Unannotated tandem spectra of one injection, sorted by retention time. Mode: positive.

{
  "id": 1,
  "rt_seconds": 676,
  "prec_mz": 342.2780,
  "mass": [83.085, 86.097, 95.088, 111.116, 124.999, 147.118, 184.074, 185.078, 245.225, 256.268, 262.253, 263.254, 264.263, 342.278],
  "I": [42, 58, 20, 17, 83, 26, 1000, 50, 19, 37, 428, 80, 25, 114]
}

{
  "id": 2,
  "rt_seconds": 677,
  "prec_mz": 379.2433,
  "mass": [86.096, 125.000, 184.073, 185.077, 234.041, 251.124, 252.128, 272.989, 273.995, 370.238, 370.739, 371.238, 371.737, 379.242],
  "I": [78, 70, 1000, 89, 49, 161, 52, 44, 44, 345, 138, 68, 44, 534]
}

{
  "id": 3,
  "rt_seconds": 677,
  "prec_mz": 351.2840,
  "mass": [82.065, 83.085, 86.097, 97.099, 125.000, 184.073, 185.074, 186.077, 239.240, 256.264, 262.253, 263.257, 342.277, 342.782],
  "I": [35, 25, 41, 25, 72, 1000, 53, 33, 29, 32, 654, 190, 91, 59]
}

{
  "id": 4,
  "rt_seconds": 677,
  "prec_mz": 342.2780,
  "mass": [81.069, 82.065, 83.085, 86.095, 95.087, 97.101, 104.108, 124.999, 184.073, 185.079, 256.261, 262.252, 263.254, 342.280],
  "I": [35, 34, 55, 51, 30, 38, 29, 145, 1000, 45, 44, 487, 75, 71]
}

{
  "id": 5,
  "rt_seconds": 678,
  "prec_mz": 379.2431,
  "mass": [86.099, 123.118, 125.000, 125.092, 184.073, 185.077, 251.126, 260.238, 264.267, 272.988, 368.748, 370.238, 371.233, 379.243],
  "I": [142, 67, 98, 70, 1000, 121, 86, 107, 64, 70, 93, 498, 170, 642]
}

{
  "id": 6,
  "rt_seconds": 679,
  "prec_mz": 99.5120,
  "mass": [79.000, 88.003, 97.010, 98.010],
  "I": [255, 723, 1000, 123]
}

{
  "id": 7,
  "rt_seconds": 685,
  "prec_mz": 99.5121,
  "mass": [83.997, 88.004, 97.009],
  "I": [154, 421, 1000]
}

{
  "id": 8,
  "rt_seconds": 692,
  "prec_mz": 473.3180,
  "mass": [139.006, 166.064, 173.038, 249.067, 250.070, 305.129, 309.273, 361.191, 362.199, 416.249, 417.256, 418.259, 471.352, 473.320],
  "I": [45, 67, 91, 758, 67, 601, 48, 1000, 346, 44, 485, 85, 110, 802]
}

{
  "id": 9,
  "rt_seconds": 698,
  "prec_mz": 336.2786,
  "mass": [83.084, 86.097, 123.039, 123.120, 155.983, 184.072, 186.080, 199.164, 236.231, 250.256, 251.259, 293.250, 294.240, 295.273],
  "I": [86, 95, 55, 100, 54, 1000, 55, 53, 77, 557, 335, 150, 81, 56]
}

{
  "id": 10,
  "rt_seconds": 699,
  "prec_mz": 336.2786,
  "mass": [85.101, 95.087, 123.078, 184.075, 185.090, 222.984, 250.253, 251.254, 256.264, 257.267, 264.262, 276.873, 293.228, 318.230],
  "I": [92, 90, 53, 1000, 60, 53, 718, 71, 83, 71, 76, 53, 54, 57]
}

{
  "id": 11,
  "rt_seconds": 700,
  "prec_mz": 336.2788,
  "mass": [81.075, 82.065, 86.096, 111.083, 170.994, 184.073, 185.013, 192.140, 208.026, 224.175, 250.253, 293.243, 325.193, 334.180],
  "I": [86, 103, 165, 111, 150, 1000, 91, 123, 94, 113, 537, 254, 118, 96]
}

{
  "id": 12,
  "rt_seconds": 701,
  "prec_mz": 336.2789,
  "mass": [85.100, 86.094, 141.094, 166.063, 180.041, 184.073, 185.079, 189.002, 196.073, 199.024, 250.252, 251.251, 268.102, 326.895],
  "I": [137, 107, 127, 129, 104, 784, 127, 165, 102, 102, 1000, 162, 102, 137]
}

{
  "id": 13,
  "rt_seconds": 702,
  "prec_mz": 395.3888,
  "mass": [85.097, 99.116, 111.115, 127.147, 153.131, 184.073, 213.189, 262.251, 264.267, 373.245, 377.374, 382.242, 382.750, 383.244],
  "I": [135, 135, 151, 131, 139, 1000, 156, 218, 218, 222, 178, 243, 274, 230]
}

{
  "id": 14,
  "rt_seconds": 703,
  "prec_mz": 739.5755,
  "mass": [86.097, 125.002, 131.090, 140.067, 146.975, 184.073, 185.077, 186.082, 378.279, 601.527, 603.534, 722.510, 736.574, 739.575],
  "I": [33, 49, 18, 24, 21, 1000, 63, 24, 23, 13, 61, 16, 14, 152]
}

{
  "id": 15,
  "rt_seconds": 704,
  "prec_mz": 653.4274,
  "mass": [149.008, 170.993, 299.260, 371.183, 373.180, 374.185, 388.203, 389.178, 391.199, 392.200, 393.202, 394.205, 650.488, 653.428],
  "I": [106, 104, 114, 261, 210, 112, 141, 365, 1000, 243, 388, 388, 170, 483]
}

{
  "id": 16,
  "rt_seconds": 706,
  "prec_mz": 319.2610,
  "mass": [81.071, 95.086, 97.100, 121.101, 123.115, 179.185, 245.227, 253.258, 263.243, 264.246, 281.246, 299.256, 317.134, 319.263],
  "I": [117, 305, 386, 129, 154, 136, 213, 108, 265, 141, 469, 197, 133, 1000]
}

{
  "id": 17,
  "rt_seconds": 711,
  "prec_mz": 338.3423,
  "mass": [129.104, 139.035, 147.120, 158.947, 167.040, 168.869, 170.151, 184.072, 201.007, 235.082, 277.215, 321.307, 336.201, 338.341],
  "I": [48, 50, 76, 51, 48, 53, 61, 320, 72, 53, 50, 82, 54, 1000]
}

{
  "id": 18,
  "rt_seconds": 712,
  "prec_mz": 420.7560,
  "mass": [86.096, 125.000, 146.996, 163.015, 167.012, 181.031, 184.073, 189.002, 229.042, 337.163, 339.162, 363.179, 363.204, 420.762],
  "I": [592, 193, 208, 416, 251, 230, 1000, 249, 212, 279, 296, 386, 195, 212]
}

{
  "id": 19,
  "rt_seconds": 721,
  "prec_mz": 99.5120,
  "mass": [78.998, 88.004, 97.009, 98.006],
  "I": [230, 367, 1000, 332]
}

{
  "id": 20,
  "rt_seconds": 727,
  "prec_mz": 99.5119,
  "mass": [78.998, 83.997, 88.005, 97.009, 97.951, 98.004],
  "I": [363, 116, 558, 1000, 53, 172]
}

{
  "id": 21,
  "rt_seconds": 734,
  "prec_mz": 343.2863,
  "mass": [82.064, 86.095, 109.099, 124.997, 180.175, 184.028, 184.073, 185.075, 203.139, 224.176, 256.268, 264.269, 265.277, 343.287],
  "I": [30, 37, 30, 28, 20, 22, 1000, 36, 18, 31, 41, 528, 157, 88]
}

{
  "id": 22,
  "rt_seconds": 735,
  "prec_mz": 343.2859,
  "mass": [81.070, 82.064, 83.084, 95.085, 104.105, 124.999, 184.073, 185.076, 256.259, 256.279, 264.232, 264.269, 265.273, 343.285],
  "I": [37, 52, 24, 28, 30, 208, 1000, 81, 30, 35, 23, 763, 137, 43]
}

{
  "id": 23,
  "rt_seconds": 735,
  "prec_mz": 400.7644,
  "mass": [124.998, 184.073, 185.077, 294.159, 371.247, 371.748, 380.252, 380.749, 381.248, 381.747, 389.256, 389.757, 390.255, 390.759],
  "I": [179, 1000, 116, 144, 210, 162, 256, 118, 108, 110, 805, 609, 399, 160]
}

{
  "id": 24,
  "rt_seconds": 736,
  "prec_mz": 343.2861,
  "mass": [86.096, 125.000, 166.060, 184.073, 185.079, 224.171, 239.237, 250.257, 264.268, 265.270, 266.281, 315.762, 322.264, 343.283],
  "I": [49, 94, 24, 1000, 60, 20, 23, 25, 670, 148, 35, 21, 25, 75]
}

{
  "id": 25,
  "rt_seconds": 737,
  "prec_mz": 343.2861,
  "mass": [81.070, 82.064, 85.100, 86.095, 95.088, 125.001, 184.024, 184.074, 185.075, 239.236, 256.262, 264.269, 265.272, 343.287],
  "I": [14, 19, 36, 49, 17, 48, 16, 1000, 103, 20, 69, 749, 150, 73]
}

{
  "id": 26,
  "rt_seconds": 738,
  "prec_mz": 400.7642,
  "mass": [86.096, 125.001, 184.073, 264.270, 371.245, 372.239, 380.253, 380.757, 381.253, 389.257, 389.760, 390.257, 390.759, 391.255],
  "I": [76, 70, 1000, 84, 214, 72, 300, 67, 77, 527, 277, 107, 114, 103]
}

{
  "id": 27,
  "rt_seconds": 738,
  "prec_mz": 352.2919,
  "mass": [86.096, 125.000, 184.073, 185.076, 224.169, 236.238, 239.237, 256.264, 264.269, 265.273, 266.276, 315.256, 343.286, 343.787],
  "I": [46, 83, 1000, 63, 12, 18, 15, 33, 604, 101, 14, 14, 128, 45]
}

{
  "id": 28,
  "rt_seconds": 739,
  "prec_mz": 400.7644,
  "mass": [86.096, 125.001, 184.073, 185.079, 294.162, 371.250, 372.747, 380.253, 380.752, 381.251, 389.256, 389.759, 390.257, 390.756],
  "I": [80, 150, 1000, 83, 139, 166, 81, 393, 147, 88, 591, 355, 251, 134]
}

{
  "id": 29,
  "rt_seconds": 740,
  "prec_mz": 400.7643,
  "mass": [124.999, 184.074, 264.270, 371.250, 371.751, 372.246, 380.251, 380.756, 381.248, 389.256, 389.758, 390.255, 390.760, 391.264],
  "I": [127, 1000, 77, 199, 137, 97, 242, 140, 112, 662, 322, 356, 125, 101]
}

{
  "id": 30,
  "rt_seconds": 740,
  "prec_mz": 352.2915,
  "mass": [85.101, 86.097, 123.115, 125.000, 184.073, 185.078, 236.239, 239.238, 256.263, 264.269, 265.272, 266.272, 343.286, 343.788],
  "I": [15, 32, 12, 102, 1000, 77, 13, 23, 44, 737, 153, 13, 95, 50]
}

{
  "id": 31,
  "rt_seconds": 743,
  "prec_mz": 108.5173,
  "mass": [78.997, 97.011, 106.015, 108.515],
  "I": [115, 427, 490, 1000]
}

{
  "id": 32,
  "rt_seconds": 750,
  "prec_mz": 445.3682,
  "mass": [81.069, 95.085, 97.101, 111.115, 125.133, 137.059, 137.133, 139.075, 149.134, 165.093, 184.073, 193.089, 221.115, 445.367],
  "I": [174, 197, 410, 270, 242, 283, 182, 1000, 345, 270, 382, 252, 171, 829]
}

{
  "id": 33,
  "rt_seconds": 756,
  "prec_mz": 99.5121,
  "mass": [83.994, 88.005, 89.003, 97.009],
  "I": [162, 333, 221, 1000]
}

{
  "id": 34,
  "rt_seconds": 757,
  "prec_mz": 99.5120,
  "mass": [78.903, 78.998, 88.004, 89.003, 97.009],
  "I": [229, 302, 1000, 359, 656]
}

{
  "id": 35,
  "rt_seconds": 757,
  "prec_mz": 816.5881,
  "mass": [86.096, 124.999, 146.981, 184.073, 185.077, 186.075, 633.520, 757.513, 812.613, 813.616, 813.679, 814.617, 814.683, 816.593],
  "I": [38, 50, 39, 1000, 99, 27, 21, 23, 125, 113, 65, 43, 22, 116]
}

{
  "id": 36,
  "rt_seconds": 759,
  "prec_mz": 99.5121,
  "mass": [78.998, 83.995, 88.003, 97.010, 98.005],
  "I": [211, 94, 646, 1000, 139]
}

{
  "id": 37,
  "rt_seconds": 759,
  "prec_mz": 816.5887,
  "mass": [86.096, 125.000, 146.981, 184.073, 185.076, 186.076, 633.523, 757.510, 812.618, 813.619, 813.683, 814.623, 814.692, 816.585],
  "I": [28, 84, 49, 1000, 89, 16, 19, 34, 119, 120, 51, 31, 26, 113]
}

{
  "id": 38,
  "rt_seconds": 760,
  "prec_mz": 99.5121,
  "mass": [78.998, 88.006, 89.000, 96.978, 97.009, 98.005],
  "I": [121, 288, 295, 139, 1000, 117]
}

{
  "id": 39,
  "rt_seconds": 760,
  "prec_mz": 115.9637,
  "mass": [86.939, 88.886, 92.935, 115.964],
  "I": [48, 27, 38, 1000]
}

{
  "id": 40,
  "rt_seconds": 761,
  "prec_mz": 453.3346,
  "mass": [145.044, 182.032, 184.076, 187.037, 187.108, 188.035, 255.094, 275.154, 390.279, 407.230, 421.187, 437.400, 451.294, 453.336],
  "I": [62, 70, 269, 803, 64, 106, 65, 64, 88, 68, 64, 71, 150, 1000]
}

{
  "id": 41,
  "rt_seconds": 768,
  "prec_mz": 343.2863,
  "mass": [82.062, 124.999, 133.101, 133.974, 184.075, 185.076, 208.218, 210.157, 253.090, 264.273, 265.274, 301.080, 313.811, 341.266],
  "I": [47, 99, 42, 42, 1000, 76, 86, 47, 58, 287, 342, 67, 66, 104]
}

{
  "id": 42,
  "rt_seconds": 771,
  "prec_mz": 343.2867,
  "mass": [83.084, 86.099, 124.993, 147.079, 184.074, 185.077, 186.078, 219.098, 236.232, 256.264, 264.270, 265.276, 266.278, 307.190],
  "I": [91, 207, 125, 80, 1000, 93, 66, 70, 66, 74, 539, 129, 93, 80]
}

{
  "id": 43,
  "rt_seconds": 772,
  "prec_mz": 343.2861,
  "mass": [108.072, 124.995, 143.001, 165.090, 174.861, 184.024, 184.073, 185.042, 191.064, 224.169, 236.235, 256.265, 264.267, 265.271],
  "I": [135, 91, 91, 97, 102, 99, 923, 108, 102, 141, 146, 138, 1000, 113]
}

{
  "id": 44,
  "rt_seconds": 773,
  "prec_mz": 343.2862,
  "mass": [85.100, 86.094, 95.088, 113.058, 113.129, 126.003, 177.127, 184.073, 185.078, 186.133, 264.267, 265.175, 265.277, 343.283],
  "I": [211, 99, 115, 109, 86, 117, 89, 1000, 178, 122, 679, 102, 298, 249]
}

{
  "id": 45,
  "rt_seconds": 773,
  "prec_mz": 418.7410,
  "mass": [86.097, 125.000, 163.013, 167.012, 169.020, 174.990, 181.024, 184.071, 199.027, 253.036, 302.122, 359.156, 361.148, 416.307],
  "I": [383, 775, 527, 261, 261, 248, 288, 1000, 234, 275, 252, 423, 324, 311]
}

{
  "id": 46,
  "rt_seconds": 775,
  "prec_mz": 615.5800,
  "mass": [155.178, 175.000, 184.072, 202.995, 306.106, 339.332, 413.177, 435.245, 512.371, 612.481, 613.353, 613.524, 613.580, 615.579],
  "I": [33, 44, 40, 33, 35, 35, 34, 36, 43, 43, 43, 65, 38, 1000]
}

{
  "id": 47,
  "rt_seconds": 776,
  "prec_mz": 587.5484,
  "mass": [130.081, 134.102, 145.104, 163.147, 173.134, 179.088, 184.075, 230.249, 241.193, 256.178, 279.213, 585.295, 585.475, 587.548],
  "I": [21, 20, 21, 22, 32, 27, 26, 20, 22, 19, 18, 20, 22, 1000]
}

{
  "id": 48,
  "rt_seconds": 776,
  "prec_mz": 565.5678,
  "mass": [81.069, 158.109, 209.138, 281.290, 282.281, 283.287, 299.301, 309.327, 310.312, 311.313, 327.332, 562.498, 563.127, 565.569],
  "I": [69, 64, 43, 67, 1000, 160, 51, 215, 927, 142, 210, 58, 48, 579]
}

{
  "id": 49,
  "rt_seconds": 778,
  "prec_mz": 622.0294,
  "mass": [120.087, 181.081, 184.073, 186.981, 191.960, 228.912, 229.921, 290.918, 337.341, 339.158, 387.058, 413.979, 477.999, 622.031],
  "I": [65, 95, 70, 86, 136, 83, 65, 87, 69, 70, 63, 63, 104, 1000]
}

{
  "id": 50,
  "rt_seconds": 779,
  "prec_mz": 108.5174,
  "mass": [83.060, 88.004, 97.015],
  "I": [200, 782, 1000]
}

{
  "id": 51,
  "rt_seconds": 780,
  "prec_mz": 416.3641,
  "mass": [119.083, 147.086, 150.068, 151.076, 155.092, 176.985, 177.090, 180.976, 184.074, 184.995, 197.045, 364.197, 373.324, 416.368],
  "I": [100, 67, 78, 742, 82, 108, 108, 91, 250, 73, 88, 66, 70, 1000]
}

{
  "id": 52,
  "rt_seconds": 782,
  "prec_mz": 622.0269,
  "mass": [206.969, 227.922, 252.930, 274.932, 287.949, 316.171, 393.977, 477.999, 540.003, 558.022, 619.466, 619.565, 620.448, 622.029],
  "I": [51, 56, 53, 60, 89, 50, 56, 50, 92, 53, 107, 70, 59, 1000]
}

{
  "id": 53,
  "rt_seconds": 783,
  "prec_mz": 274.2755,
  "mass": [81.072, 84.081, 88.077, 106.084, 111.076, 149.071, 159.118, 171.105, 177.143, 184.127, 212.241, 256.266, 257.265, 274.273],
  "I": [56, 39, 50, 69, 42, 40, 56, 39, 41, 39, 101, 93, 41, 1000]
}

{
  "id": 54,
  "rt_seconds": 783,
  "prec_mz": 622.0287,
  "mass": [210.916, 227.921, 229.919, 245.942, 274.930, 287.950, 290.927, 413.973, 540.002, 558.022, 603.544, 619.392, 619.508, 622.030],
  "I": [35, 46, 75, 99, 43, 45, 49, 50, 51, 93, 40, 35, 61, 1000]
}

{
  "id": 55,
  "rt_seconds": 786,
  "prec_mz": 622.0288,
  "mass": [79.054, 210.920, 219.171, 227.929, 245.936, 331.952, 393.972, 477.974, 502.330, 539.997, 558.010, 619.407, 619.489, 622.029],
  "I": [51, 45, 39, 65, 49, 41, 80, 43, 39, 88, 48, 47, 60, 1000]
}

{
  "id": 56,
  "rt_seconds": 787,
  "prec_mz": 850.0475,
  "mass": [125.000, 184.073, 185.077, 262.049, 305.981, 319.932, 667.522, 807.902, 808.002, 809.004, 834.604, 835.603, 846.595, 850.049],
  "I": [65, 1000, 102, 47, 50, 38, 71, 39, 683, 104, 134, 45, 48, 154]
}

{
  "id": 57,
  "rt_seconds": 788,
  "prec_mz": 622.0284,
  "mass": [150.031, 227.928, 229.923, 245.939, 290.928, 393.978, 477.982, 540.007, 619.393, 619.505, 619.551, 620.440, 620.499, 622.029],
  "I": [50, 47, 84, 49, 54, 113, 72, 157, 49, 49, 51, 52, 64, 1000]
}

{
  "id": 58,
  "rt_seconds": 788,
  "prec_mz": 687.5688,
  "mass": [109.098, 125.003, 184.072, 231.062, 243.212, 249.148, 312.158, 369.350, 507.107, 685.316, 685.366, 685.441, 685.579, 687.564],
  "I": [176, 260, 569, 184, 176, 197, 205, 176, 188, 218, 619, 502, 381, 1000]
}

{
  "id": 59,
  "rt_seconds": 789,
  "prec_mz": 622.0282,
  "mass": [183.983, 208.918, 212.920, 247.942, 285.827, 290.006, 309.948, 349.966, 477.981, 493.321, 540.021, 554.823, 618.544, 622.026],
  "I": [43, 40, 70, 51, 52, 59, 55, 38, 41, 38, 77, 49, 63, 1000]
}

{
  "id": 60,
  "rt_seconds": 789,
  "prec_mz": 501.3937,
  "mass": [115.970, 143.065, 189.112, 203.034, 217.096, 219.099, 235.101, 242.824, 261.032, 264.269, 499.251, 499.366, 499.403, 501.395],
  "I": [114, 104, 112, 122, 112, 101, 245, 101, 98, 120, 154, 136, 138, 1000]
}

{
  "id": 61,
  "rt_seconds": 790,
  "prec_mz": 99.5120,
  "mass": [87.967, 88.004, 97.010],
  "I": [155, 594, 1000]
}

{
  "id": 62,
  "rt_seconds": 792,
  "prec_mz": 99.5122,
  "mass": [83.995, 88.003, 89.003, 97.012, 98.006],
  "I": [387, 1000, 221, 569, 255]
}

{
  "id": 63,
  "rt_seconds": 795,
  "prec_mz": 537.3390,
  "mass": [87.016, 95.086, 149.083, 189.171, 245.984, 251.200, 282.280, 318.786, 339.280, 385.726, 489.808, 534.411, 535.081, 537.340],
  "I": [58, 88, 59, 60, 54, 49, 271, 53, 49, 51, 108, 58, 62, 1000]
}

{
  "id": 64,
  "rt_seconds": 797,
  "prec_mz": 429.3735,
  "mass": [163.112, 165.091, 166.089, 173.132, 175.111, 177.086, 184.072, 189.127, 191.107, 215.144, 219.138, 303.239, 427.351, 429.375],
  "I": [67, 832, 128, 101, 86, 118, 94, 61, 190, 67, 86, 73, 68, 1000]
}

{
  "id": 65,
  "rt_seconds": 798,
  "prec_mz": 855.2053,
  "mass": [184.073, 223.062, 281.054, 299.063, 305.980, 355.070, 356.072, 357.069, 359.031, 371.103, 372.101, 373.101, 446.121, 855.205],
  "I": [338, 99, 126, 201, 101, 407, 147, 148, 148, 172, 209, 119, 116, 1000]
}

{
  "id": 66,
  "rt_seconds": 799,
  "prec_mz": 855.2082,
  "mass": [146.983, 184.072, 185.077, 225.046, 281.048, 285.002, 299.061, 305.979, 356.075, 371.101, 372.099, 851.514, 852.527, 855.207],
  "I": [122, 1000, 97, 110, 131, 120, 88, 147, 160, 98, 111, 150, 100, 700]
}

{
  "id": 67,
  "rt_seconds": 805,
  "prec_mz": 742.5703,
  "mass": [95.085, 98.074, 120.965, 125.000, 164.008, 166.062, 184.073, 185.075, 601.518, 602.516, 603.523, 703.451, 740.551, 742.571],
  "I": [33, 13, 22, 49, 33, 14, 1000, 58, 110, 35, 17, 18, 22, 196]
}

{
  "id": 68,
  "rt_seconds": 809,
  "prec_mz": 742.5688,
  "mass": [86.096, 95.084, 107.086, 125.000, 184.073, 185.080, 279.265, 306.279, 601.513, 602.522, 603.517, 703.472, 740.560, 742.573],
  "I": [26, 16, 19, 58, 1000, 33, 17, 17, 97, 57, 23, 27, 28, 193]
}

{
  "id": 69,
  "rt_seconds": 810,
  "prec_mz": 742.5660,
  "mass": [120.966, 124.999, 164.010, 184.073, 185.079, 375.214, 463.228, 601.518, 602.526, 603.525, 605.494, 606.489, 740.564, 742.570],
  "I": [41, 53, 30, 1000, 61, 25, 26, 140, 56, 28, 31, 33, 26, 170]
}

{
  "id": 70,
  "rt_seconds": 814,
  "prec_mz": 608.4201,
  "mass": [83.087, 192.196, 215.084, 324.261, 353.261, 506.352, 561.309, 565.318, 574.505, 585.530, 605.353, 605.459, 605.545, 608.421],
  "I": [29, 50, 39, 35, 27, 34, 27, 27, 27, 27, 27, 38, 34, 1000]
}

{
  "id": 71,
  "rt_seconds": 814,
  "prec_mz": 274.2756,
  "mass": [80.946, 81.070, 106.085, 131.047, 137.093, 199.092, 207.019, 211.119, 231.953, 233.132, 254.254, 256.267, 258.117, 274.276],
  "I": [29, 33, 30, 28, 39, 28, 40, 43, 40, 30, 40, 68, 44, 1000]
}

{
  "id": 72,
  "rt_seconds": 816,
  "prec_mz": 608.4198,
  "mass": [124.998, 127.911, 153.018, 211.168, 272.993, 295.154, 308.152, 311.314, 324.292, 517.233, 605.324, 605.571, 605.652, 608.419],
  "I": [40, 55, 57, 42, 44, 40, 53, 81, 57, 40, 54, 44, 44, 1000]
}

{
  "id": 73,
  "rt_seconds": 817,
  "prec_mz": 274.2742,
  "mass": [99.080, 126.052, 127.075, 139.074, 155.083, 159.187, 202.067, 221.093, 230.246, 233.114, 256.265, 259.124, 272.148, 274.276],
  "I": [25, 25, 32, 34, 35, 25, 37, 44, 25, 25, 78, 27, 25, 1000]
}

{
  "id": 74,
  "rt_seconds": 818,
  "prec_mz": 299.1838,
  "mass": [85.060, 92.904, 148.084, 165.085, 174.128, 195.097, 199.050, 223.891, 228.130, 251.961, 263.238, 281.150, 282.255, 299.185],
  "I": [78, 48, 50, 36, 57, 57, 44, 39, 62, 62, 62, 66, 96, 1000]
}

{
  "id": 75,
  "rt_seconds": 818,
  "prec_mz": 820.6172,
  "mass": [86.096, 124.999, 146.982, 184.074, 185.077, 526.332, 633.513, 649.508, 804.568, 810.599, 816.581, 817.587, 818.670, 820.615],
  "I": [175, 140, 216, 1000, 58, 50, 42, 66, 48, 43, 96, 114, 40, 229]
}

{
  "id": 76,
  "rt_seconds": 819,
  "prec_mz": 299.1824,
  "mass": [85.098, 111.043, 112.118, 157.075, 182.065, 184.882, 189.980, 237.135, 253.172, 254.181, 260.167, 297.076, 297.223, 299.179],
  "I": [79, 75, 73, 60, 81, 83, 68, 64, 139, 73, 81, 81, 64, 1000]
}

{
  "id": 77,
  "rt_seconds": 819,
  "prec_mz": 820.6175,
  "mass": [86.096, 104.107, 124.998, 146.982, 184.074, 185.074, 649.513, 759.522, 804.548, 816.587, 817.590, 817.658, 818.604, 820.611],
  "I": [77, 42, 52, 60, 1000, 110, 55, 45, 78, 74, 121, 47, 85, 243]
}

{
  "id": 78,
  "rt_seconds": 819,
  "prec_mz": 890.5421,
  "mass": [146.981, 184.073, 305.978, 627.533, 628.534, 649.512, 650.521, 725.561, 773.509, 774.499, 832.588, 834.583, 888.385, 890.535],
  "I": [652, 738, 318, 679, 207, 885, 449, 295, 423, 213, 771, 256, 187, 1000]
}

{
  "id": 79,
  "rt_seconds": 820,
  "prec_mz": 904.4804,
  "mass": [104.106, 146.980, 181.026, 303.993, 305.981, 649.507, 650.537, 832.589, 834.617, 886.484, 900.576, 901.584, 902.458, 904.482],
  "I": [138, 204, 138, 149, 1000, 247, 175, 225, 127, 127, 129, 168, 169, 893]
}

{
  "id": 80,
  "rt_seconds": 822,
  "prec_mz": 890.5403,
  "mass": [86.097, 146.979, 175.130, 184.074, 627.532, 649.520, 650.524, 773.477, 773.521, 774.515, 832.586, 887.516, 887.777, 890.541],
  "I": [259, 351, 141, 520, 337, 772, 197, 149, 155, 166, 728, 214, 149, 1000]
}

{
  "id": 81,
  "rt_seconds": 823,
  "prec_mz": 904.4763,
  "mass": [104.108, 184.075, 295.977, 305.980, 306.984, 502.335, 596.341, 599.503, 635.482, 649.523, 832.580, 900.587, 901.567, 904.477],
  "I": [135, 117, 172, 1000, 307, 129, 143, 126, 119, 172, 436, 119, 200, 783]
}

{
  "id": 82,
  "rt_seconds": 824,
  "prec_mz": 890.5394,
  "mass": [86.096, 146.981, 184.073, 447.258, 627.540, 628.540, 649.514, 650.517, 651.520, 707.495, 773.512, 774.513, 832.582, 890.538],
  "I": [410, 491, 151, 132, 299, 148, 1000, 203, 177, 140, 366, 195, 385, 699]
}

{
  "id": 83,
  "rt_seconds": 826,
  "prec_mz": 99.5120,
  "mass": [86.990, 88.003, 88.999, 97.009],
  "I": [156, 546, 234, 1000]
}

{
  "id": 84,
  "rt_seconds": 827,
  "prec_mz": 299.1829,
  "mass": [135.090, 253.177, 255.123, 260.061, 271.170, 282.278, 289.251, 295.778, 297.212, 297.253, 297.298, 297.332, 299.184],
  "I": [85, 69, 123, 32, 51, 40, 55, 57, 22, 43, 73, 53, 1000]
}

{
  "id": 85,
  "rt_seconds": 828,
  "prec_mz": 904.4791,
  "mass": [86.099, 146.982, 184.075, 305.980, 306.984, 307.981, 347.035, 649.513, 650.516, 778.530, 832.603, 833.570, 833.600, 904.480],
  "I": [214, 420, 536, 1000, 190, 155, 179, 217, 176, 199, 307, 318, 354, 926]
}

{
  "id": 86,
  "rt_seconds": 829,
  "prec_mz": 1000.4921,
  "mass": [86.096, 146.981, 184.072, 209.080, 341.305, 649.523, 650.511, 651.538, 773.520, 774.499, 774.563, 832.587, 833.598, 834.598],
  "I": [229, 436, 98, 89, 174, 555, 151, 197, 376, 121, 92, 1000, 448, 136]
}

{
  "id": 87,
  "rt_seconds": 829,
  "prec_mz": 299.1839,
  "mass": [115.966, 159.967, 174.105, 184.872, 200.103, 212.877, 228.120, 240.112, 253.113, 253.175, 282.262, 297.162, 297.183, 299.184],
  "I": [92, 58, 25, 38, 46, 40, 100, 51, 63, 33, 44, 68, 117, 1000]
}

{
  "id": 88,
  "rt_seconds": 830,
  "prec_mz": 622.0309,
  "mass": [83.086, 111.118, 227.935, 262.252, 268.054, 290.926, 310.311, 331.955, 391.978, 540.014, 602.590, 603.597, 618.506, 622.028],
  "I": [84, 80, 114, 517, 78, 84, 82, 123, 117, 112, 264, 114, 76, 1000]
}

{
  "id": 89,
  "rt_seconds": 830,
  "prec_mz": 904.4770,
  "mass": [124.998, 146.981, 184.073, 247.214, 305.977, 526.321, 649.513, 651.530, 832.593, 833.544, 833.583, 901.584, 902.476, 904.479],
  "I": [149, 415, 576, 157, 791, 169, 337, 263, 415, 176, 246, 200, 280, 1000]
}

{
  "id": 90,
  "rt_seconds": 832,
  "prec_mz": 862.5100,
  "mass": [86.095, 123.041, 146.982, 184.075, 185.070, 258.989, 487.414, 621.483, 622.496, 794.528, 804.549, 805.570, 858.613, 862.518],
  "I": [540, 265, 920, 805, 314, 226, 217, 761, 257, 296, 686, 416, 588, 1000]
}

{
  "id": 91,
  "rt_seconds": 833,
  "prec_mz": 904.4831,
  "mass": [131.087, 146.986, 184.074, 219.026, 285.000, 305.979, 506.365, 526.334, 650.520, 832.577, 833.605, 834.579, 902.439, 904.475],
  "I": [103, 191, 471, 110, 131, 1000, 138, 200, 152, 283, 297, 149, 120, 789]
}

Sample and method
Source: Homo sapiens
MS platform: maXis 4G
Preparation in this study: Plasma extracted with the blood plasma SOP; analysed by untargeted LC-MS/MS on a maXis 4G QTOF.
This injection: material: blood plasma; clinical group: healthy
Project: Nobel twin study blood plasma
Tags: blood, serum, twins, NAFLD, Cirrhosis
